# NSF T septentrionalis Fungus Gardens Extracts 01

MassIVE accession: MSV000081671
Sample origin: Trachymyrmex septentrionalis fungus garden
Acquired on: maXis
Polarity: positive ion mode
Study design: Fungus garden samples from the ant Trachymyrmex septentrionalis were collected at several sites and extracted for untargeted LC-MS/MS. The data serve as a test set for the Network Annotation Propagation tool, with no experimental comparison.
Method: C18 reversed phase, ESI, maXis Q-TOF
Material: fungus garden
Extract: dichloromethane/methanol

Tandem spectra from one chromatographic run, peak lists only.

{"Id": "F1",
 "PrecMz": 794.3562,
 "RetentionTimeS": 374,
 "mzs": [188.1414,237.1789,297.9293,325.1401,326.1343,349.9299,352.2297,397.0468,450.0624,489.2042,493.2469,495.2639,512.1832,513.1177,554.2899,555.1627,593.9794,608.0071,614.2929,674.3021,686.1315,705.2457,708.9835,734.3390,735.3426,736.3170,754.2831,794.3654],
 "intensities": [0.07,0.07,0.06,0.06,0.05,0.06,0.12,0.05,0.07,0.06,0.07,0.06,0.05,0.06,0.09,0.06,0.09,0.05,0.12,0.08,0.07,0.06,0.05,0.35,0.12,0.06,0.06,1.00]}

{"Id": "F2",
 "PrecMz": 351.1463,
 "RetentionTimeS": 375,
 "mzs": [171.1001,182.9916,234.8893,274.8847,283.1572,297.1119,313.2101,315.1230,316.1252,332.8823,333.1364,335.2217,349.2698,351.1485],
 "intensities": [0.10,0.11,0.10,0.12,0.07,0.06,0.19,0.08,0.07,0.06,0.28,0.04,0.11,1.00]}

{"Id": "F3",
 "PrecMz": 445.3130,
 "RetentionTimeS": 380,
 "mzs": [187.1115,192.1512,247.1439,251.0381,272.0791,274.9629,283.0569,314.7952,320.8288,324.2402,345.2026,347.2567,373.1566,377.6891,387.3073,390.2657,411.0958,438.1853,443.3278,445.3163],
 "intensities": [0.10,0.12,0.08,0.05,0.03,0.10,0.12,0.13,0.08,0.07,0.13,0.10,0.09,0.15,0.09,0.10,0.08,0.12,0.07,1.00]}

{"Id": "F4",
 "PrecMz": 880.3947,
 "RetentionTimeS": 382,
 "mzs": [175.0444,228.8710,239.0913,254.9730,286.7709,319.2190,400.8706,438.7472,523.0656,529.7767,536.0834,536.9456,550.4905,586.5319,612.7215,612.9692,619.4337,727.2545,729.0635,734.9753,735.1636,735.3502,773.0057,778.9641,820.3827,863.3665,867.0453,880.3913],
 "intensities": [0.18,0.10,0.11,0.19,0.14,0.20,0.13,0.14,0.13,0.11,0.09,0.09,0.09,0.09,0.12,0.18,0.11,0.12,0.13,0.13,0.10,0.10,0.09,0.09,0.39,0.11,0.16,1.00]}

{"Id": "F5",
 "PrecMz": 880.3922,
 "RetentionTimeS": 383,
 "mzs": [225.1091,228.8528,269.1289,318.2246,329.2772,416.8497,439.2648,465.9803,511.2588,532.7822,540.1334,547.1514,585.3469,586.7819,641.0021,646.5948,679.0297,684.6554,700.3445,717.5214,763.0776,789.9814,791.0282,820.3746,821.3769,823.3221,849.4293,880.3976],
 "intensities": [0.09,0.06,0.06,0.07,0.10,0.07,0.08,0.06,0.09,0.07,0.09,0.07,0.06,0.07,0.06,0.09,0.07,0.06,0.07,0.11,0.06,0.06,0.06,0.12,0.13,0.08,0.06,1.00]}

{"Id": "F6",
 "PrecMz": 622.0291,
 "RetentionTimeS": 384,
 "mzs": [203.0401,225.1528,266.0089,291.1232,296.0528,301.9365,353.0070,404.9417,421.9616,426.8835,446.7720,461.0822,473.0503,475.1537,476.0080,489.0247,501.2305,501.7915,506.9547,521.2366,549.2034,564.2977,569.2164,581.0374,585.9941,614.3271,622.0306],
 "intensities": [0.12,0.06,0.10,0.11,0.18,0.13,0.12,0.14,0.10,0.09,0.08,0.13,0.11,0.09,0.13,0.12,0.07,0.07,0.12,0.07,0.08,0.05,0.11,0.08,0.10,0.10,1.00]}

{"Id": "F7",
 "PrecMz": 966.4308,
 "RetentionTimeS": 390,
 "mzs": [209.1080,215.1609,328.9230,386.0122,399.1754,401.1136,465.2915,467.3080,471.2568,476.8619,482.9953,490.7757,526.3399,573.1257,614.7545,627.0418,673.7156,675.1989,700.8376,742.0069,858.9755,888.3064,902.0018,906.3965,907.4356,923.2980,963.5201,966.4298],
 "intensities": [0.13,0.09,0.12,0.13,0.09,0.08,0.10,0.07,0.08,0.11,0.09,0.09,0.14,0.09,0.10,0.11,0.07,0.09,0.08,0.11,0.08,0.09,0.07,0.09,0.13,0.10,0.10,1.00]}

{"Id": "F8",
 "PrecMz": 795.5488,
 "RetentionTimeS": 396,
 "mzs": [274.9709,340.1623,369.1640,375.8702,431.8371,481.4306,483.2197,484.0038,487.2326,514.0500,518.9697,535.7226,553.0547,562.9011,565.5688,570.3029,618.1825,639.0797,661.3090,674.8838,712.3871,719.3748,735.9573,751.0510,757.1606,789.9670,790.8199,795.5480],
 "intensities": [0.11,0.06,0.21,0.10,0.06,0.07,0.05,0.09,0.10,0.07,0.09,0.05,0.06,0.10,0.08,0.08,0.10,0.12,0.06,0.06,0.07,0.06,0.05,0.10,0.06,0.06,0.07,1.00]}

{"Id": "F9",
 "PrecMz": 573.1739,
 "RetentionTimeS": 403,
 "mzs": [192.1581,207.0676,233.0785,253.2151,269.1584,300.0420,300.7701,316.1344,324.8397,336.8433,336.9350,345.1401,356.7155,381.0971,387.1882,394.1908,402.9505,404.6610,405.2830,406.9125,412.9436,416.9725,446.1062,447.8580,516.9355,517.2460,570.2705,573.1735],
 "intensities": [0.05,0.05,0.06,0.08,0.07,0.06,0.05,0.07,0.04,0.04,0.05,0.08,0.05,0.09,0.05,0.05,0.05,0.04,0.05,0.06,0.08,0.04,0.04,0.09,0.05,0.04,0.06,1.00]}

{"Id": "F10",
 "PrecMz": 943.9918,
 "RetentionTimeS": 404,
 "mzs": [266.9797,353.1743,386.1505,438.6653,450.8605,480.4846,498.9970,506.7678,522.6326,540.8881,568.8279,610.6779,649.1386,672.0077,677.4142,717.4120,728.0534,744.6939,796.4135,805.8212,807.0720,826.4630,837.0380,872.9346,904.5319,904.9865,941.4776,944.0045],
 "intensities": [0.09,0.11,0.13,0.10,0.16,0.07,0.13,0.10,0.08,0.08,0.10,0.15,0.10,0.18,0.08,0.08,0.07,0.08,0.11,0.08,0.09,0.10,0.14,0.09,0.07,0.09,0.09,1.00]}

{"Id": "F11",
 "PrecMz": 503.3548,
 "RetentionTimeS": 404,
 "mzs": [201.1272,206.0216,207.1420,233.0384,239.1514,277.1086,289.1307,290.8756,345.0312,388.2436,400.8914,413.1967,415.2470,415.2842,421.8953,454.9489,461.2924,500.3561,503.3519],
 "intensities": [0.06,0.04,0.07,0.05,0.09,0.06,0.04,0.05,0.06,0.06,0.08,0.05,0.06,0.04,0.04,0.08,0.05,0.03,1.00]}

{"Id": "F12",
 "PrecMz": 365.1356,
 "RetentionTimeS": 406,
 "mzs": [179.0801,225.0538,238.9122,242.7878,272.9286,280.2578,284.2919,285.2911,297.1889,308.7559,310.9904,311.1668,350.3306,365.1340],
 "intensities": [0.12,0.10,0.11,0.10,0.14,0.08,0.07,0.09,0.04,0.04,0.13,0.08,0.04,1.00]}

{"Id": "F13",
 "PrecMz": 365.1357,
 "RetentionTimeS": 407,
 "mzs": [178.1389,202.1014,205.0558,214.9872,243.0904,254.1313,263.1644,284.2965,295.0843,303.0442,318.1739,320.3106,362.8654,365.1353],
 "intensities": [0.08,0.06,0.09,0.06,0.07,0.05,0.10,0.08,0.06,0.08,0.06,0.09,0.04,1.00]}

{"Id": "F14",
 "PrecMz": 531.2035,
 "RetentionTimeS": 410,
 "mzs": [237.0526,267.0945,268.1755,281.1583,285.1025,285.1844,286.1022,295.1051,303.0090,303.1086,311.1890,312.9700,361.2012,382.1075,395.1493,413.1497,414.1606,431.1564,433.1510,435.0759,451.3471,452.3319,487.0562,494.5013,495.2259,495.3591,496.2318,531.2009],
 "intensities": [0.07,0.08,0.06,0.05,0.34,0.06,0.07,0.06,0.04,0.33,0.05,0.07,0.05,0.07,0.17,0.22,0.11,0.06,0.07,0.05,0.07,0.09,0.05,0.04,0.93,0.05,0.21,1.00]}

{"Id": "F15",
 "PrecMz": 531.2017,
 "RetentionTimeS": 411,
 "mzs": [185.0226,189.0759,233.1102,234.1674,240.1031,263.9965,266.8134,282.1466,285.0990,296.1081,302.2333,303.1134,335.1339,349.0208,373.8449,385.1890,388.1852,413.1385,414.1478,423.0617,451.2075,451.3433,453.9445,495.2211,496.2229,498.2390,515.2329,531.2029],
 "intensities": [0.05,0.09,0.06,0.10,0.05,0.10,0.05,0.08,0.17,0.06,0.08,0.09,0.08,0.05,0.05,0.11,0.06,0.08,0.05,0.07,0.08,0.24,0.06,0.59,0.30,0.05,0.07,1.00]}

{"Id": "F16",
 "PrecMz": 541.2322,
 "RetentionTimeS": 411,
 "mzs": [196.0091,237.1460,263.0791,285.0986,295.0845,330.2091,332.0464,354.1952,357.1608,365.1392,386.1482,427.2876,430.7130,431.1430,431.9513,432.4844,445.1024,451.9911,478.2319,479.2575,480.2662,482.2708,485.1928,495.2384,531.2213,539.3281,539.3962,541.2339],
 "intensities": [0.12,0.09,0.10,0.27,0.09,0.09,0.23,0.10,0.16,0.20,0.11,0.10,0.12,0.05,0.13,0.11,0.16,0.11,0.06,0.54,0.29,0.09,0.17,0.08,0.09,0.10,0.11,1.00]}

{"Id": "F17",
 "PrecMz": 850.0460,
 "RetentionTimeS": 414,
 "mzs": [201.1241,242.8955,256.9557,292.2237,301.2580,317.9352,375.1323,437.0534,465.3469,552.0081,566.1697,582.4354,591.8170,649.2996,651.2792,667.7513,669.0286,675.9694,676.9520,711.4334,716.9816,730.8672,771.2314,772.8242,807.9988,809.0006,810.0002,847.0947],
 "intensities": [0.04,0.03,0.04,0.03,0.03,0.04,0.04,0.03,0.03,0.04,0.03,0.03,0.03,0.03,0.04,0.03,0.03,0.03,0.04,0.03,0.03,0.03,0.03,0.03,1.00,0.25,0.08,0.03]}

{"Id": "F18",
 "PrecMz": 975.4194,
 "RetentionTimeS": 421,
 "mzs": [195.1210,282.9131,325.2761,381.2596,393.1237,414.2346,474.2738,506.7820,551.9229,563.4968,603.5568,661.2153,710.7268,718.6289,730.8959,748.8813,795.4320,798.8945,852.1530,855.3351,855.3815,856.3570,865.0011,881.0261,903.1520,915.3931,916.3984,975.4166],
 "intensities": [0.16,0.16,0.13,0.12,0.16,0.12,0.12,0.13,0.14,0.12,0.12,0.13,0.12,0.11,0.14,0.14,0.11,0.14,0.12,0.13,0.11,0.17,0.13,0.12,0.11,0.17,0.20,1.00]}

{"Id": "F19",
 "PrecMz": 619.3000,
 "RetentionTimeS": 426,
 "mzs": [195.1141,247.2004,257.2073,274.9315,280.2971,319.2221,340.9238,367.9635,370.1104,375.2475,376.1844,402.8791,407.2577,411.4466,438.7294,476.2039,478.1049,501.0701,507.1879,531.0525,540.0084,546.1530,562.9451,573.3627,575.3102,599.1300,616.2603,619.2966],
 "intensities": [0.02,0.02,0.03,0.02,0.04,0.02,0.03,0.03,0.02,0.03,0.02,0.02,0.02,0.02,0.02,0.04,0.03,0.02,0.02,0.02,0.02,0.02,0.02,0.02,0.02,0.02,0.02,1.00]}

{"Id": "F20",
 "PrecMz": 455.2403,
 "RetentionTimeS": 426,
 "mzs": [228.0840,236.1223,256.1998,266.1336,291.1167,292.8841,297.1615,306.0505,308.9329,317.1970,328.8848,335.9152,353.2000,375.1907,397.1241,433.0891,455.2387],
 "intensities": [0.05,0.05,0.08,0.06,0.07,0.07,0.06,0.06,0.07,0.05,0.06,0.07,0.04,0.07,0.05,0.04,1.00]}

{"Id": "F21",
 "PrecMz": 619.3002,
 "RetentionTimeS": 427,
 "mzs": [195.0127,212.0791,266.9931,320.2251,331.1657,337.0999,349.1804,356.7832,389.2535,399.7848,409.0233,432.2386,445.0688,449.2280,462.8583,463.2229,477.9969,501.2728,521.0044,536.0620,548.3196,550.7751,551.0989,575.3205,582.0625,586.2631,617.4399,619.2977],
 "intensities": [0.04,0.02,0.03,0.03,0.04,0.02,0.03,0.02,0.02,0.02,0.03,0.02,0.02,0.02,0.02,0.02,0.03,0.02,0.03,0.03,0.03,0.02,0.02,0.06,0.02,0.02,0.02,1.00]}

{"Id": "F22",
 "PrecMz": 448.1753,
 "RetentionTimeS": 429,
 "mzs": [175.0151,183.1133,197.1362,226.1134,234.1751,239.1471,278.8607,296.9914,331.1616,332.1667,333.0249,339.0591,342.9994,343.1490,357.1761,359.1143,374.1410,391.3874,404.1856,404.2184,405.1958,412.9161,439.0481,448.1689],
 "intensities": [0.13,0.16,0.08,0.12,0.12,0.12,0.07,0.15,0.22,0.10,0.16,0.12,0.08,0.07,0.05,0.16,0.10,0.06,0.51,0.12,0.07,0.10,0.13,1.00]}

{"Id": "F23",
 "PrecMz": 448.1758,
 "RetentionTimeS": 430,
 "mzs": [164.0830,197.1311,209.1404,253.1927,295.1814,296.1332,312.9955,337.1433,338.1499,367.1397,399.1964,404.1914,405.1895,406.1847,414.1869,432.1959,448.1736],
 "intensities": [0.15,0.03,0.07,0.06,0.06,0.09,0.07,0.09,0.08,0.06,0.09,0.06,0.23,0.06,0.12,0.03,1.00]}

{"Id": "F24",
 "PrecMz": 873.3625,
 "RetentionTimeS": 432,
 "mzs": [337.1053,382.6739,404.1874,405.1894,432.2066,447.2961,448.1731,449.1808,449.2701,450.1628,451.1765,480.2079,574.1498,650.8126,654.8242,672.0900,715.1484,853.1906],
 "intensities": [0.02,0.02,0.13,0.03,0.02,0.02,1.00,0.26,0.02,0.03,0.03,0.02,0.02,0.03,0.03,0.03,0.02,0.02]}

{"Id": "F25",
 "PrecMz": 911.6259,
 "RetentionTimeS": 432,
 "mzs": [175.1373,281.1382,302.0934,342.2125,346.1845,349.0079,358.0637,386.7299,393.1451,404.1803,448.1736,449.1772,465.2131,479.2496,491.2318,560.3020,575.1695,603.5377,613.4128,623.3397,667.5571,712.9705,715.8350,768.9525,784.2357,836.2457,837.0195,911.6301],
 "intensities": [0.04,0.04,0.04,0.04,0.05,0.04,0.05,0.05,0.04,0.04,0.14,0.06,0.04,0.05,0.06,0.05,0.06,0.04,0.05,0.06,0.10,0.04,0.04,0.06,0.05,0.04,0.04,1.00]}

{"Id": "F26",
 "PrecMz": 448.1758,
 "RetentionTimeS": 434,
 "mzs": [173.1263,174.1413,175.1132,175.1501,191.1410,192.0900,249.1603,260.0196,265.1549,265.1841,269.1507,274.0585,300.0467,306.1714,327.1962,327.2293,331.1624,339.1529,339.1738,357.1795,369.2979,394.0850,404.1833,405.1919,407.1812,445.2724,446.3746,448.1741],
 "intensities": [0.06,0.05,0.06,0.10,0.12,0.09,0.08,0.07,0.08,0.07,0.12,0.06,0.05,0.11,0.05,0.18,0.14,0.05,0.05,0.07,0.10,0.04,0.39,0.13,0.07,0.06,0.04,1.00]}

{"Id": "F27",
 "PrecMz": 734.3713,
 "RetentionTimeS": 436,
 "mzs": [307.2661,311.2466,331.1604,345.1897,353.2977,363.1554,385.1726,386.1981,404.1872,405.1953,406.1934,416.9347,435.1350,448.1743,448.3567,449.1834,449.4849,450.1683,450.2016,451.1750,466.2481,513.0168,517.2353,532.7219,597.6935,699.2955,717.2855,730.3512],
 "intensities": [0.05,0.04,0.05,0.04,0.03,0.04,0.03,0.03,0.27,0.09,0.08,0.05,0.03,1.00,0.03,0.21,0.04,0.05,0.04,0.04,0.04,0.03,0.04,0.05,0.03,0.03,0.03,0.05]}

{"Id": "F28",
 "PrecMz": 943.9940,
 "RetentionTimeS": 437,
 "mzs": [237.1696,257.1230,331.1638,397.1909,427.2010,473.2380,493.1844,497.1758,512.7813,517.3887,528.1326,529.8968,540.1116,574.1848,586.2442,588.6501,605.0673,655.2797,745.0730,753.6201,768.0087,797.1611,827.3023,832.8969,838.5665,841.4551,923.9968,943.9982],
 "intensities": [0.16,0.12,0.14,0.11,0.12,0.13,0.15,0.11,0.13,0.16,0.17,0.12,0.10,0.16,0.13,0.11,0.11,0.15,0.12,0.23,0.11,0.11,0.13,0.14,0.10,0.12,0.11,1.00]}

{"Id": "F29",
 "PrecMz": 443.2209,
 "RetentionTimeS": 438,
 "mzs": [190.1217,199.0186,200.1109,225.0337,236.1255,247.0359,264.1540,272.0576,273.0562,278.9130,290.9267,296.9762,322.9752,331.1170,340.3453,341.1069,361.2749,377.2069,382.2057,398.2044],
 "intensities": [0.94,0.45,0.61,0.57,0.70,0.58,0.66,0.40,1.00,0.55,0.59,0.48,0.58,0.64,0.99,0.37,0.32,0.64,0.45,0.54]}

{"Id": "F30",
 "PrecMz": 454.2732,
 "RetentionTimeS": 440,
 "mzs": [172.0440,227.1084,229.0095,239.1418,240.1472,258.9633,281.1411,282.1597,285.1889,315.0332,317.1670,342.9354,343.2060,349.2170,387.2803,397.1927,417.1539,435.1991,438.2189,439.2140,452.3499],
 "intensities": [0.15,0.11,0.14,1.00,0.17,0.12,0.11,0.13,0.14,0.08,0.12,0.11,0.13,0.06,0.16,0.06,0.14,0.16,0.10,0.11,0.16]}

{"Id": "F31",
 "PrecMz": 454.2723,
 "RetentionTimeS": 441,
 "mzs": [239.1397,240.1480,251.1093,271.8754,281.1589,285.0677,286.9980,293.1297,304.1071,313.0631,327.2346,329.1526,330.0857,337.0122,359.2499,368.3446,391.0122,394.1944,405.2602,416.2709,429.2009,435.2059,435.2379],
 "intensities": [1.00,0.11,0.08,0.07,0.07,0.10,0.04,0.06,0.05,0.04,0.05,0.04,0.05,0.05,0.04,0.06,0.08,0.04,0.05,0.07,0.02,0.04,0.02]}

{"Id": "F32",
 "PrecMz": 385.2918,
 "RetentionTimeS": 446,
 "mzs": [201.1627,239.0094,241.2649,245.0284,259.1165,298.8088,303.1800,314.2834,321.1399,324.3250,325.3217,326.2216,326.3282,327.0890,342.1251,347.1880,351.0053,359.2581,373.1396,385.2930],
 "intensities": [0.06,0.10,0.12,0.09,0.08,0.06,0.13,0.09,0.07,0.55,0.10,0.04,0.07,0.06,0.07,0.08,0.12,0.04,0.06,1.00]}

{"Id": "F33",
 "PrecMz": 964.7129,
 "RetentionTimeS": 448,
 "mzs": [193.1511,233.1729,254.8280,261.1788,287.1326,318.9988,325.1571,382.9285,401.2188,471.2430,570.2212,594.3491,619.0938,634.0765,636.8144,653.2057,683.1055,684.1701,693.3860,708.5911,721.3292,761.3873,778.3725,797.2146,823.2007,850.2560,916.5317,922.0808],
 "intensities": [0.84,0.76,0.58,0.87,0.60,0.68,0.68,0.70,0.67,0.98,0.65,1.00,0.82,0.60,0.66,0.86,0.97,0.63,0.72,0.78,0.76,0.60,0.62,0.64,0.72,0.73,0.82,0.76]}

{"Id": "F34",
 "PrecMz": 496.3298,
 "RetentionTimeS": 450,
 "mzs": [178.1270,189.1312,218.1225,225.0975,233.1741,284.7780,311.2539,313.1917,314.7419,321.1336,323.1617,351.9950,366.8145,376.2469,377.2131,389.2496,391.0666,392.7895,413.3209,414.3358,434.2835,441.7989,447.2843,449.3103,462.0922,493.3456,494.2785,496.3262],
 "intensities": [0.11,0.07,0.09,0.08,0.06,0.06,0.07,0.08,0.05,0.07,0.08,0.07,0.09,0.05,0.05,0.14,0.06,0.04,0.14,0.10,0.11,0.08,0.07,0.14,0.07,0.07,0.22,1.00]}

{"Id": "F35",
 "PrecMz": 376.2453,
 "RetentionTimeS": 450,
 "mzs": [176.1464,204.1028,227.1167,246.1150,256.0855,264.1198,265.1312,302.1987,306.9509,316.2171,317.1339,317.2415,327.2348,339.2136,350.3232,357.2327,360.7458,376.2431],
 "intensities": [0.13,0.16,0.10,0.09,0.10,0.21,0.08,0.13,0.09,0.12,0.05,0.15,0.09,0.09,0.08,0.07,0.04,1.00]}

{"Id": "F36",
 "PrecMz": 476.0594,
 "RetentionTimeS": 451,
 "mzs": [181.1185,203.0644,211.2350,231.0591,232.0615,233.0746,235.0645,245.0755,246.0833,247.0566,247.0824,248.0807,253.1790,261.0811,276.2848,277.0474,277.1034,278.0529,278.1075,279.0536,302.8510,340.2209,362.2116,382.1901,392.2119,397.3286,411.3792],
 "intensities": [0.10,0.48,0.03,0.90,0.16,0.05,0.06,0.72,1.00,0.09,0.24,0.10,0.08,0.09,0.09,0.14,0.13,0.08,0.05,0.06,0.09,0.07,0.07,0.05,0.06,0.07,0.04]}

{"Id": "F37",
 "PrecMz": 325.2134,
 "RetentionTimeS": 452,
 "mzs": [186.2202,190.9241,202.2470,211.1138,221.1020,310.2151,318.1457],
 "intensities": [1.00,0.30,0.16,0.39,0.29,0.29,0.43]}

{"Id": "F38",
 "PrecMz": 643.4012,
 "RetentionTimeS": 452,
 "mzs": [187.1512,237.1089,252.0249,283.2728,284.2614,309.2774,310.2821,325.2094,341.1786,342.1777,347.1899,359.1876,359.3288,360.1923,377.2036,378.2099,379.2094,386.4713,395.0527,419.1566,490.1435,546.9940,565.1952,575.8249,600.8911,641.3263,641.7364,643.4006],
 "intensities": [0.06,0.06,0.05,0.06,0.05,0.21,0.14,0.06,0.61,0.07,0.06,1.00,0.06,0.34,0.50,0.09,0.07,0.06,0.06,0.07,0.07,0.06,0.06,0.07,0.08,0.09,0.09,0.10]}

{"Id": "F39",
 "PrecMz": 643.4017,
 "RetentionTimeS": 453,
 "mzs": [179.1361,277.0996,283.2591,309.2767,318.1714,323.1584,339.1724,339.2430,340.0101,341.1765,342.1830,343.1796,350.1807,353.3232,359.1879,360.1900,363.1861,375.1597,377.1982,420.1419,451.1527,542.6546,557.0535,565.3845,601.3130,606.6304,640.3234,641.3235],
 "intensities": [0.11,0.10,0.19,0.10,0.10,0.08,0.08,0.09,0.10,0.47,0.15,0.09,0.10,0.07,1.00,0.37,0.08,0.08,0.35,0.09,0.08,0.07,0.08,0.09,0.15,0.09,0.09,0.16]}

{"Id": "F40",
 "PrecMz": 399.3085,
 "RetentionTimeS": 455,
 "mzs": [204.1171,214.0530,244.1753,255.2345,265.8232,296.2920,305.0206,341.1743,342.1811,359.1837,359.2505,369.1650,383.1642,397.2405,399.3065],
 "intensities": [0.07,0.07,0.09,0.06,0.07,0.04,0.05,0.26,0.07,0.14,0.04,0.09,0.07,0.08,1.00]}

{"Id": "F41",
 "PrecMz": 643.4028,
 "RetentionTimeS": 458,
 "mzs": [257.2268,277.0938,308.1926,309.2777,312.2455,325.2109,341.1758,341.4083,342.1864,345.2426,359.1843,359.4282,360.1926,365.1485,377.1969,378.2079,389.7263,413.2628,417.1399,419.2072,491.1683,495.1553,504.7810,523.3702,530.1485,567.8154,584.9495,641.3326],
 "intensities": [0.19,0.12,0.12,0.15,0.18,0.12,1.00,0.12,0.25,0.12,0.89,0.11,0.20,0.24,0.46,0.14,0.16,0.13,0.12,0.12,0.11,0.18,0.18,0.12,0.12,0.17,0.12,0.20]}

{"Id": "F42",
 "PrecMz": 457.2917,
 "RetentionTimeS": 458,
 "mzs": [181.1103,209.1126,217.0014,226.0952,226.1406,227.1354,228.8814,255.2089,263.0476,265.1827,268.1566,281.1842,288.1934,290.8204,325.2085,333.0724,341.1807,344.0831,359.1741,360.1898,377.2051,400.1349,413.1734,417.1572,425.1302,439.3291,455.1799,457.2904],
 "intensities": [0.12,0.09,0.06,0.08,0.29,0.14,0.14,0.06,0.09,0.08,0.10,0.11,0.09,0.14,0.10,0.12,0.11,0.08,0.23,0.06,0.16,0.08,0.09,0.12,0.12,0.11,0.13,1.00]}

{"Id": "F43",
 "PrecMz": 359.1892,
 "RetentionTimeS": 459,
 "mzs": [213.0977,220.0784,275.0598,301.2396,333.1042,341.1822,344.2305,359.1902],
 "intensities": [0.11,0.11,0.07,0.07,0.06,0.23,0.06,1.00]}

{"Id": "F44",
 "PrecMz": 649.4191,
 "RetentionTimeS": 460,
 "mzs": [235.1300,243.0245,261.1290,297.2373,309.2820,320.6658,325.2173,347.1955,347.2628,348.1992,349.1987,354.0671,363.1767,365.1603,405.1610,412.2772,437.2253,494.2184,528.1639,541.2864,569.0321,587.3596,587.4075,588.3697,646.3099,646.5651,647.3511,647.3887],
 "intensities": [0.06,0.06,0.06,0.04,0.05,0.06,0.08,1.00,0.04,0.42,0.06,0.05,0.08,0.04,0.08,0.04,0.05,0.05,0.05,0.05,0.05,0.08,0.04,0.03,0.04,0.04,0.10,0.06]}

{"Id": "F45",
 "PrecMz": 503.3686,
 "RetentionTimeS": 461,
 "mzs": [171.0985,175.1068,185.0961,202.0766,203.1015,251.0450,271.1648,307.1822,310.9950,355.2189,359.1875,365.9340,366.0085,371.2681,375.1606,375.2120,377.1938,379.9622,385.2386,401.0651,410.8685,444.2302,469.2255,476.2283,485.3422,501.2550,501.3172,501.3589],
 "intensities": [0.42,0.43,0.64,0.83,0.38,0.61,0.54,0.55,0.35,0.44,0.19,0.57,0.47,0.80,0.73,0.62,0.33,0.38,0.34,0.45,0.36,0.40,0.86,1.00,0.29,0.50,0.46,0.46]}

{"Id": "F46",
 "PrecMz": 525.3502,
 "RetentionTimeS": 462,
 "mzs": [172.0326,195.0124,215.1425,278.0678,281.2431,285.2152,294.1700,311.2546,313.1973,331.2239,339.2138,341.1656,384.3258,400.2217,439.0855,447.2973,448.2889,449.1876,453.2221,463.2663,493.3605,505.1188,505.3387,507.2651,522.3395,522.5080,522.8297,525.3495],
 "intensities": [0.07,0.08,0.08,0.04,0.08,0.05,0.07,0.04,0.06,0.07,0.09,0.05,0.05,0.04,0.08,0.17,0.08,0.05,0.07,0.05,0.06,0.04,0.07,0.04,0.05,0.05,0.09,1.00]}

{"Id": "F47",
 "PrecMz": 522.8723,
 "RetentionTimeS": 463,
 "mzs": [174.1367,175.0789,197.1180,249.9922,263.1591,281.1715,282.1657,289.9649,313.1944,329.2392,331.2065,366.2983,381.1643,383.3256,385.9697,389.2382,390.2572,395.2104,399.1460,439.8057,447.3007,448.2955,449.1036,451.4912,484.2213,487.1141,505.3238,506.3571],
 "intensities": [0.47,0.40,0.47,0.37,0.39,0.51,0.55,0.50,0.43,0.60,0.69,0.43,0.39,0.42,0.47,0.43,0.45,0.38,0.47,0.50,1.00,0.91,0.42,0.88,0.39,0.40,0.38,0.46]}

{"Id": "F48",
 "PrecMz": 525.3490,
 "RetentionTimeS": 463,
 "mzs": [207.1315,252.1515,258.8279,262.9455,291.2220,329.1811,353.2314,360.2038,368.2291,376.9820,389.2522,390.2590,407.2267,413.2560,427.1850,436.2076,447.2987,448.3008,449.3097,469.0855,487.0848,491.0971,505.3459,506.3335,522.3372,522.8431,523.3335,525.3478],
 "intensities": [0.04,0.03,0.04,0.04,0.04,0.04,0.03,0.03,0.04,0.04,0.14,0.10,0.04,0.04,0.04,0.03,0.09,0.05,0.03,0.04,0.04,0.04,0.09,0.04,0.03,0.05,0.04,1.00]}

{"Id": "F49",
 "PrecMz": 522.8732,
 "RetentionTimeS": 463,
 "mzs": [174.1248,175.1253,233.1679,252.1415,277.2128,289.2001,294.1711,299.9383,313.1945,331.2049,371.2379,372.2447,373.1006,378.2280,389.2525,390.2468,402.1504,410.9024,411.9369,447.2888,448.2950,461.1746,468.2137,479.1017,505.3346,506.3346,507.4759,511.7213],
 "intensities": [0.25,0.26,0.25,0.32,0.27,0.23,0.33,0.26,0.19,0.35,0.39,0.21,0.20,0.28,0.89,0.19,0.23,0.21,0.20,1.00,0.28,0.25,0.28,0.23,0.40,0.29,0.20,0.24]}

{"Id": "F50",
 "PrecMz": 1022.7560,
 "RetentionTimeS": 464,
 "mzs": [194.1106,197.1525,233.1784,280.2542,371.0915,371.2812,408.8308,437.2710,446.2398,485.2523,555.2647,561.1838,564.9639,568.3185,577.2881,598.1910,630.9612,651.0126,663.0842,719.4403,729.9800,792.3201,909.5628,921.9816,938.5559,944.8775,971.6651,972.9636],
 "intensities": [0.60,0.72,0.53,0.95,0.64,0.86,0.59,0.65,0.77,0.69,0.61,0.89,0.98,0.66,0.69,0.67,0.81,1.00,0.69,0.57,0.84,0.61,0.58,0.66,0.90,0.67,0.78,0.73]}

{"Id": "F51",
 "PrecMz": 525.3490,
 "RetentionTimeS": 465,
 "mzs": [189.1236,203.1155,268.1055,271.2630,325.2135,341.1705,346.0898,347.2027,351.2567,367.7767,384.1969,399.1185,411.2614,417.1417,447.3035,448.2922,451.1664,464.2583,475.2066,479.2834,490.3206,493.8179,505.3410,507.3086,517.4257,522.3286,522.8387,525.3473],
 "intensities": [0.04,0.05,0.03,0.08,0.07,0.03,0.05,0.03,0.03,0.04,0.03,0.03,0.03,0.03,0.03,0.04,0.04,0.04,0.03,0.04,0.03,0.03,0.03,0.03,0.03,0.06,0.03,1.00]}
